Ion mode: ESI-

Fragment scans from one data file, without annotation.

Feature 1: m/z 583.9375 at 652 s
| m/z | rel. int. |
|---|---|
| 59.0139 | 92 |
| 69.0450 | 7 |
| 141.0171 | 92 |
| 217.0029 | 22 |
| 334.9785 | 7 |
| 338.9707 | 100 |
| 344.9810 | 12 |
| 420.9734 | 23 |
| 502.9749 | 9 |
| 513.7551 | 8 |

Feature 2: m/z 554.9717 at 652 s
| m/z | rel. int. |
|---|---|
| 59.0139 | 12 |
| 141.0172 | 5 |
| 174.9925 | 5 |
| 217.0031 | 100 |
| 256.2360 | 3 |
| 294.9624 | 2 |
| 372.9534 | 3 |
| 374.9925 | 73 |
| 414.9627 | 2 |
| 481.3123 | 2 |

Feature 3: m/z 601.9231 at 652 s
| m/z | rel. int. |
|---|---|
| 59.0138 | 100 |
| 141.0170 | 71 |
| 202.9878 | 11 |
| 217.0030 | 37 |
| 235.1419 | 9 |
| 361.9796 | 14 |
| 374.9920 | 11 |
| 437.9757 | 11 |
| 467.7863 | 9 |
| 575.9887 | 9 |

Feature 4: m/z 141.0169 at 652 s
| m/z | rel. int. |
|---|---|
| 59.0138 | 100 |
| 141.0171 | 9 |

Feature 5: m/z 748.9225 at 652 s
| m/z | rel. int. |
|---|---|
| 59.0138 | 80 |
| 141.0170 | 100 |
| 192.9586 | 59 |
| 217.0032 | 51 |
| 334.9767 | 58 |
| 338.9702 | 70 |
| 350.9477 | 66 |
| 564.8847 | 72 |
| 606.8947 | 52 |
| 688.8974 | 45 |

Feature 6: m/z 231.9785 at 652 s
| m/z | rel. int. |
|---|---|
| 59.0139 | 100 |
| 74.0248 | 3 |
| 187.9887 | 22 |
| 231.9785 | 26 |

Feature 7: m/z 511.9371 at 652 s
| m/z | rel. int. |
|---|---|
| 59.0139 | 100 |
| 60.9604 | 9 |
| 78.9665 | 9 |
| 141.0168 | 40 |
| 174.9928 | 12 |
| 217.0031 | 70 |
| 334.9776 | 24 |
| 353.9209 | 18 |
| 369.9099 | 11 |
| 469.9181 | 15 |

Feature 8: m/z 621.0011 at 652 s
| m/z | rel. int. |
|---|---|
| 217.0029 | 86 |
| 374.9921 | 100 |
| 456.9947 | 6 |

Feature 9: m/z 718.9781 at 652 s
| m/z | rel. int. |
|---|---|
| 59.0138 | 37 |
| 92.9283 | 8 |
| 116.9727 | 17 |
| 141.0170 | 27 |
| 217.0029 | 79 |
| 294.9626 | 9 |
| 314.9248 | 7 |
| 334.9771 | 14 |
| 374.9919 | 100 |
| 456.9952 | 11 |

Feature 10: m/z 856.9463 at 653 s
| m/z | rel. int. |
|---|---|
| 59.0139 | 14 |
| 116.9726 | 11 |
| 141.0166 | 14 |
| 217.0027 | 19 |
| 294.9622 | 63 |
| 334.9772 | 11 |
| 374.9929 | 8 |
| 452.9514 | 57 |
| 610.9401 | 100 |
| 692.9424 | 57 |

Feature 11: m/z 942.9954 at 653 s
| m/z | rel. int. |
|---|---|
| 59.0139 | 7 |
| 141.0167 | 8 |
| 217.0029 | 61 |
| 374.9921 | 100 |
| 456.9943 | 4 |
| 532.9810 | 64 |
| 614.9852 | 26 |
| 696.9902 | 3 |

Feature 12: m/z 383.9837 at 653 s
| m/z | rel. int. |
|---|---|
| 61.9884 | 46 |
| 75.0154 | 6 |
| 109.0605 | 6 |
| 136.9732 | 8 |
| 177.2127 | 5 |
| 217.0032 | 11 |
| 218.0069 | 7 |
| 219.9777 | 100 |
| 226.0030 | 17 |
| 301.9816 | 5 |
